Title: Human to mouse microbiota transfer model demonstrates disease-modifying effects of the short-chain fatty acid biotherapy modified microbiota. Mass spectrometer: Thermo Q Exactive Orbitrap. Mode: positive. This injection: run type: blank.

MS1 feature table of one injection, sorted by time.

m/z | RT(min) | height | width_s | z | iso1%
212.0681 | 14.45 | 1.8e5 | 14 | - | -
453.4103 | 14.45 | 1.5e5 | 9 | - | -
147.0849 | 14.45 | 1.4e5 | 9 | - | -
137.0462 | 14.45 | 1.1e5 | 13 | - | -
120.1022 | 14.45 | 9.0e4 | 11 | - | -
138.0552 | 14.45 | 8.1e4 | 6 | - | -
193.1344 | 14.45 | 7.5e4 | 10 | - | -
169.0477 | 14.46 | 1.4e5 | 46 | - | -
392.8562 | 14.46 | 1.3e5 | 89 | - | -
524.8052 | 14.46 | 1.0e5 | 50 | - | -
564.8334 | 14.46 | 9.3e4 | 29 | - | -
216.1712 | 14.46 | 8.9e4 | 19 | - | -
462.8510 | 14.46 | 8.9e4 | 8 | - | -
212.1400 | 14.46 | 8.1e4 | 7 | - | -
231.1345 | 14.46 | 7.4e4 | 11 | - | -
212.0620 | 14.48 | 2.5e5 | 19 | - | -
352.8765 | 14.48 | 1.5e5 | 67 | - | -
212.1351 | 14.48 | 1.4e5 | 18 | - | -
168.1136 | 14.48 | 1.1e5 | 56 | - | -
221.1178 | 14.48 | 9.4e4 | 34 | - | -
122.0814 | 14.48 | 9.4e4 | 19 | - | -
105.0742 | 14.48 | 8.9e4 | 14 | - | -
206.1032 | 14.48 | 7.9e4 | 7 | - | -
187.9455 | 14.49 | 1.8e5 | 104 | - | -
220.1338 | 14.49 | 1.4e5 | 17 | - | -
259.1127 | 14.49 | 1.1e5 | 17 | - | -
436.8464 | 14.49 | 1.1e5 | 11 | - | -
235.9133 | 14.49 | 9.2e4 | 6 | - | -
182.0819 | 14.49 | 8.6e4 | 11 | - | -
183.1022 | 14.49 | 8.4e4 | 11 | - | -
184.1452 | 14.49 | 8.1e4 | 17 | - | -
278.1739 | 14.49 | 7.6e4 | 25 | - | -
228.9345 | 14.51 | 1.2e5 | 38 | - | -
256.0818 | 14.51 | 1.2e5 | 25 | - | -
209.1397 | 14.51 | 1.2e5 | 34 | - | -
235.1183 | 14.51 | 1.2e5 | 45 | - | -
242.1867 | 14.51 | 1.1e5 | 14 | - | -
340.3393 | 14.52 | 1.3e5 | 18 | - | -
211.1445 | 14.52 | 1.1e5 | 66 | - | -
230.2231 | 14.52 | 1.1e5 | 14 | - | -
